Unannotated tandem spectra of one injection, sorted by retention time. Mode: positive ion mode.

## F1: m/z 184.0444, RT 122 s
91.0533 / 18
105.0694 / 13
107.9924 / 10
113.9701 / 17
120.9534 / 16
121.0220 / 16
123.0786 / 14
133.9771 / 11
141.9593 / 33
143.9694 / 12
159.9703 / 100
161.9463 / 12
165.0269 / 10
170.0413 / 17
173.0216 / 13
174.9713 / 10
175.0401 / 32
177.0236 / 10
178.0430 / 11
179.9859 / 11
182.0486 / 25
184.0466 / 12

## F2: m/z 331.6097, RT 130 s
98.9745 / 14
149.0555 / 6
158.9958 / 19
159.0784 / 7
167.0706 / 10
177.0071 / 11
177.0547 / 6
181.0845 / 7
187.0689 / 5
207.0589 / 5
215.0300 / 5
219.1025 / 18
223.0630 / 5
239.0771 / 6
249.1095 / 13
271.0464 / 7
298.0754 / 5
311.0851 / 6
320.1027 / 100
321.1090 / 11
325.1503 / 5
329.1087 / 45

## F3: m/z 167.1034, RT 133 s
84.9590 / 100
85.9642 / 8
125.9851 / 24
143.9952 / 32
145.9876 / 8
162.0059 / 40
167.1062 / 70

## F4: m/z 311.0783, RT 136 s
81.0325 / 5
109.0278 / 5
125.0607 / 3
151.0078 / 3
151.0382 / 100
152.0420 / 6
175.0400 / 6
207.0647 / 20
219.0218 / 4
226.0174 / 3
259.0489 / 4
262.0980 / 3
295.0794 / 7
311.0783 / 8

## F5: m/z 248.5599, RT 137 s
124.9917 / 10
141.0217 / 4
141.0490 / 3
143.0008 / 7
151.0392 / 100
152.0385 / 9
158.9946 / 4
161.0105 / 12
179.0235 / 7
182.9949 / 3
185.0117 / 9
203.0232 / 24
204.0206 / 4
221.0320 / 17
223.7614 / 3
237.0512 / 28
245.0324 / 8
246.0569 / 26

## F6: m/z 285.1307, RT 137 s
124.9913 / 20
143.0040 / 16
161.0139 / 15
177.0041 / 16
179.0236 / 12
180.0247 / 14
181.0492 / 82
182.0524 / 16
185.0188 / 10
189.0025 / 12
203.0243 / 39
209.9522 / 13
221.0339 / 28
242.0822 / 11
252.0623 / 41
255.2323 / 9
259.0219 / 11
261.0159 / 9
261.0606 / 100
263.0822 / 8
265.0465 / 11
285.1305 / 45

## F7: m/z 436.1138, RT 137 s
125.0601 / 6
145.0493 / 3
146.0280 / 4
151.0386 / 100
151.1146 / 4
152.0419 / 12
169.0492 / 20
170.0507 / 5
191.9803 / 4
257.0305 / 4
282.0407 / 4
283.0618 / 5
295.0785 / 13
313.0909 / 23
314.0971 / 5
335.0666 / 5
353.0842 / 58
354.0533 / 4
354.0859 / 7
393.0954 / 3
395.0709 / 6
418.0581 / 4

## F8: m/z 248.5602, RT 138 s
145.0276 / 14
151.0399 / 100
152.0358 / 9
153.0349 / 9
177.0068 / 17
177.0549 / 17
179.0246 / 9
185.0097 / 10
189.1071 / 11
197.0308 / 10
203.0241 / 43
221.0324 / 13
225.0312 / 9
227.0905 / 14
229.0773 / 9
232.9146 / 12
232.9997 / 12
233.1102 / 9
237.0457 / 15
237.2365 / 17
238.0243 / 11
246.0515 / 27

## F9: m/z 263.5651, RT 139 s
98.9730 / 4
124.9918 / 8
138.0330 / 5
143.0011 / 8
158.9994 / 4
161.0149 / 7
163.0757 / 5
171.0655 / 5
177.0075 / 6
179.0224 / 14
181.0488 / 100
182.0497 / 8
185.0105 / 10
203.0217 / 24
221.0327 / 18
239.0463 / 5
245.0341 / 5
252.0572 / 23
253.0672 / 3
261.0626 / 24

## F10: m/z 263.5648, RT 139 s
124.9881 / 5
142.9999 / 6
158.9956 / 17
161.0084 / 7
179.0217 / 13
181.0488 / 100
182.0562 / 9
182.9983 / 5
185.0255 / 7
187.0164 / 5
203.0243 / 22
204.0294 / 7
207.0671 / 5
219.0766 / 6
221.0339 / 14
232.0983 / 8
233.0584 / 6
243.0399 / 5
245.0359 / 8
245.1328 / 14
252.0625 / 24
261.0612 / 49

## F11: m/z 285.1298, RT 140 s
110.0690 / 2
151.0383 / 3
161.0076 / 5
162.0105 / 2
177.0543 / 3
181.0471 / 16
182.0504 / 4
184.9988 / 4
219.0506 / 4
221.0280 / 3
233.0737 / 2
239.0494 / 2
245.0288 / 2
249.0264 / 2
252.0576 / 14
253.0825 / 2
253.9919 / 2
261.0614 / 21
262.0731 / 3
263.9006 / 2
283.0630 / 3
285.1296 / 100

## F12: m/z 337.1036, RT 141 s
131.0903 / 6
132.0554 / 5
132.1008 / 5
133.1090 / 6
143.1182 / 5
149.0138 / 6
160.9719 / 6
165.0866 / 7
181.0497 / 5
203.0224 / 7
207.0629 / 7
238.0302 / 5
242.0670 / 6
269.0898 / 5
287.0554 / 13
290.1889 / 5
293.0422 / 6
294.0999 / 5
317.0589 / 5
317.9340 / 8
318.0620 / 5
337.1047 / 100

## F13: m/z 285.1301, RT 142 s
83.0499 / 11
98.9774 / 12
147.0440 / 8
148.0618 / 8
158.9938 / 17
159.0774 / 12
159.1130 / 9
170.0583 / 10
173.1323 / 13
177.0080 / 9
179.0263 / 9
204.0854 / 11
209.0613 / 14
211.0772 / 11
221.0793 / 12
229.0810 / 9
233.0895 / 9
242.0840 / 43
251.0855 / 38
252.0619 / 9
264.2289 / 10
285.1298 / 100

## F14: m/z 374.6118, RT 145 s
115.0417 / 28
137.0589 / 25
143.0063 / 23
149.0545 / 16
158.9922 / 23
167.0694 / 16
210.0287 / 16
214.9407 / 16
219.0613 / 24
242.9664 / 16
243.0564 / 15
249.1055 / 19
253.0360 / 15
255.1052 / 18
265.0808 / 16
278.0842 / 16
327.1614 / 23
333.1072 / 15
354.0985 / 30
354.8813 / 37
356.8914 / 17
363.0999 / 100

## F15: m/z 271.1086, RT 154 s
107.0500 / 22
108.0552 / 26
131.0091 / 20
134.0580 / 25
135.9846 / 18
146.9313 / 28
196.0683 / 22
201.0670 / 22
202.0145 / 20
211.8146 / 19
215.0780 / 35
218.0778 / 21
219.0755 / 20
222.9402 / 19
229.0890 / 30
237.0897 / 54
243.0833 / 31
244.0593 / 20
246.2638 / 23
259.8134 / 33
260.0987 / 51
269.1010 / 100

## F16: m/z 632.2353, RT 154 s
205.0708 / 6
220.0944 / 6
246.1131 / 6
264.1226 / 100
265.1257 / 15
632.2358 / 38

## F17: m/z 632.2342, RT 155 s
176.0726 / 3
207.0693 / 3
220.0978 / 6
249.1002 / 3
264.1231 / 100
265.1293 / 12
632.2326 / 41

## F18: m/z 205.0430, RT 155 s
85.0281 / 9
98.9789 / 9
105.0301 / 8
105.0686 / 60
111.0436 / 34
112.0502 / 13
116.9869 / 11
135.0008 / 9
153.0687 / 8
160.0202 / 12
162.0142 / 11
162.0468 / 9
165.0901 / 8
167.9683 / 13
171.0508 / 35
177.0042 / 9
179.0365 / 11
181.0022 / 13
182.9837 / 12
186.9581 / 12
192.0529 / 10
205.0444 / 100

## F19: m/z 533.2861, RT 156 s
119.0497 / 5
137.0602 / 5
147.0410 / 5
159.0699 / 2
160.0750 / 10
167.0657 / 3
167.1086 / 4
172.0748 / 2
175.0385 / 17
177.0535 / 10
205.1279 / 3
207.0639 / 63
208.0678 / 7
265.1379 / 3
337.0988 / 2
351.1048 / 7
357.1300 / 3
369.1314 / 7
470.2197 / 4
501.3265 / 2
513.1093 / 3
533.2841 / 100

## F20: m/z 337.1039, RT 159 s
140.0023 / 5
144.0946 / 5
145.0316 / 4
147.0416 / 8
175.0376 / 29
176.0293 / 5
177.0542 / 7
181.0451 / 6
205.0077 / 5
207.0642 / 43
208.0667 / 6
219.0216 / 5
237.0229 / 8
279.0747 / 14
294.9144 / 5
297.0864 / 5
303.0719 / 7
312.9279 / 5
315.0905 / 47
324.0972 / 7
327.8154 / 4
337.1040 / 100

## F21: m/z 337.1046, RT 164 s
127.0397 / 4
137.0534 / 4
145.0221 / 8
147.0446 / 4
175.0436 / 4
177.0544 / 24
179.0688 / 7
207.0540 / 4
223.0537 / 4
241.0437 / 4
243.0612 / 5
253.0358 / 4
259.0505 / 3
263.0503 / 5
272.0513 / 4
281.0699 / 8
282.0847 / 3
296.0733 / 5
315.0985 / 4
321.1027 / 4
326.2308 / 4
337.1039 / 100

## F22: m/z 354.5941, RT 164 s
149.0611 / 10
175.0362 / 21
177.0052 / 13
177.0518 / 39
185.0116 / 11
201.0068 / 10
201.0485 / 14
203.0256 / 10
219.0189 / 8
237.0295 / 12
261.0525 / 14
302.2181 / 10
303.0866 / 61
304.0863 / 21
305.0885 / 16
325.0779 / 47
326.0978 / 9
334.0828 / 85
336.0849 / 10
343.0875 / 100
345.0295 / 9
346.0799 / 10

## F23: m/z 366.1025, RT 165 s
85.0287 / 7
112.9881 / 5
143.0025 / 4
153.0177 / 37
161.0110 / 5
175.0399 / 6
177.0546 / 24
203.0214 / 11
207.0655 / 22
219.0172 / 10
237.0283 / 14
251.0224 / 5
252.0518 / 5
259.0461 / 5
261.0500 / 6
269.0334 / 6
303.0865 / 69
304.0901 / 13
325.0751 / 53
334.0819 / 88
343.0868 / 100
344.0905 / 7

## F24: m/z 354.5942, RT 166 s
137.0594 / 21
175.0354 / 28
176.0452 / 18
177.0532 / 55
189.0581 / 20
201.0544 / 85
203.0218 / 18
203.0749 / 29
212.0042 / 21
224.0169 / 16
244.0624 / 17
277.0944 / 18
293.0009 / 20
293.0496 / 26
303.0851 / 100
305.0817 / 36
322.0913 / 18
325.0782 / 49
334.0807 / 70
337.1065 / 22
343.0890 / 58
347.1084 / 17

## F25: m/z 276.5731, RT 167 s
119.0481 / 17
124.9904 / 8
143.0013 / 15
147.0437 / 21
161.0120 / 22
175.0378 / 43
177.0078 / 6
179.0226 / 8
179.0697 / 7
185.0113 / 8
203.0233 / 28
204.0348 / 7
207.0642 / 100
208.0708 / 8
213.0410 / 10
221.0315 / 14
222.0447 / 36
231.0517 / 11
256.0594 / 53
257.0638 / 9
263.0430 / 10
265.0682 / 18

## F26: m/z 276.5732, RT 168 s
119.0489 / 19
124.9893 / 12
143.0018 / 24
147.0448 / 24
159.0000 / 11
161.0111 / 10
175.0384 / 32
176.0438 / 8
177.0095 / 10
179.0237 / 8
185.0100 / 12
203.0232 / 47
207.0647 / 100
208.0676 / 26
213.0410 / 18
221.0361 / 30
222.0453 / 62
231.0517 / 11
252.9618 / 10
256.0599 / 44
263.0452 / 10
265.0650 / 36

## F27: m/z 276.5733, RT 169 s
121.1032 / 11
147.0440 / 32
161.0122 / 12
165.0517 / 10
175.0366 / 33
179.0199 / 19
186.9225 / 9
203.0235 / 22
207.0664 / 100
216.9402 / 12
222.0403 / 29
234.9516 / 53
240.0231 / 9
245.0111 / 12
251.0638 / 11
252.9646 / 15
256.0596 / 48
256.2346 / 13
257.9644 / 10
263.0389 / 17
264.0503 / 10
265.0755 / 12

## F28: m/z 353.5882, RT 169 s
85.0256 / 13
129.0532 / 13
137.0500 / 12
151.0649 / 14
162.0678 / 19
177.0603 / 13
201.0546 / 18
223.0807 / 18
238.0335 / 12
243.0480 / 13
255.0606 / 15
267.0842 / 16
277.0736 / 12
281.0836 / 13
286.0457 / 41
290.8655 / 13
291.0574 / 18
301.0716 / 100
302.0772 / 17
305.0743 / 12
333.0676 / 22
343.0858 / 12

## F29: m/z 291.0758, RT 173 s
103.0592 / 18
107.0823 / 13
125.0218 / 13
147.0466 / 17
181.0419 / 14
186.0319 / 14
194.0760 / 13
204.0215 / 35
207.0592 / 14
210.9213 / 13
217.0645 / 16
222.0267 / 100
223.0273 / 25
224.0335 / 13
229.0876 / 22
238.9570 / 13
240.0469 / 16
251.0686 / 22
265.2389 / 22
267.0618 / 13
269.0708 / 12
276.0883 / 14

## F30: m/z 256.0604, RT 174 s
113.0198 / 7
119.0507 / 15
143.0018 / 11
147.0301 / 9
175.0383 / 36
185.0130 / 18
198.9156 / 7
201.0509 / 10
203.0214 / 22
207.0645 / 100
213.0390 / 7
217.0545 / 15
221.0370 / 20
222.0483 / 31
229.0561 / 19
231.0570 / 26
233.0627 / 13
234.9527 / 15
243.0639 / 9
251.0655 / 9
252.9520 / 10
256.0594 / 34

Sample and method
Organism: Citrus sinensis
MS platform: maXis 4G
Preparation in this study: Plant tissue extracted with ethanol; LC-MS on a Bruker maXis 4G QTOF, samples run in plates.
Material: Budwood
Strain: Parson Brown
Health: Sick
Genotype: rootstock: Sour Orange
Hlb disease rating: 3
Study: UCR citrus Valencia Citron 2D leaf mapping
